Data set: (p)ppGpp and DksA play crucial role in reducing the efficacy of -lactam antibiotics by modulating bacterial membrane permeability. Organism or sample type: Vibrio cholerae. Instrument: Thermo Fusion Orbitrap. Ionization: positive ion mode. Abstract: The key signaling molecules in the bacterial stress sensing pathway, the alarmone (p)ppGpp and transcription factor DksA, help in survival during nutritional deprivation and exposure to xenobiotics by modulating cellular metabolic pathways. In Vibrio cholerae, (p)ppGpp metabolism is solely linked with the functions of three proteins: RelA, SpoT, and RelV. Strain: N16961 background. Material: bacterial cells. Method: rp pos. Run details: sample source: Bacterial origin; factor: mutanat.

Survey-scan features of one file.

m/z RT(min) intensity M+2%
321.2061 10.09 1.1e4 -
735.4743 10.09 1.0e4 -
273.1852 10.09 1.0e4 -
333.2999 10.09 9.5e3 -
700.4890 10.09 8.1e3 -
673.4805 10.12 2.8e4 -
269.2117 10.12 2.1e4 -
279.2320 10.12 2.0e4 -
728.4838 10.12 1.9e4 -
789.4764 10.12 1.1e4 -
577.5093 10.12 1.1e4 -
298.3468 10.15 1.8e4 -
551.8938 10.15 1.7e4 -
554.3715 10.15 1.2e4 -
201.1274 10.15 1.2e4 -
720.4899 10.15 1.1e4 -
574.4086 10.15 1.1e4 -
304.2304 10.15 1.0e4 -
392.2877 10.15 1.0e4 -
259.1904 10.18 2.1e4 -
277.2157 10.18 1.8e4 -
219.2107 10.18 1.4e4 -
560.4707 10.18 1.1e4 -
549.4161 10.18 1.0e4 -
265.1772 10.21 3.1e4 -
217.1587 10.21 3.1e4 -
288.1958 10.21 3.0e4 -
261.1851 10.21 1.3e4 -
434.3606 10.21 1.3e4 -
317.2115 10.21 1.2e4 -
399.3946 10.21 1.2e4 -
181.0495 10.24 3.0e4 -
529.8804 10.24 2.4e4 -
352.2482 10.24 2.3e4 -
539.2616 10.24 2.2e4 -
225.1848 10.24 1.6e4 -
495.4408 10.24 1.5e4 -
532.3584 10.24 1.4e4 -
214.2166 10.24 1.3e4 -
281.0484 10.24 9.3e3 -
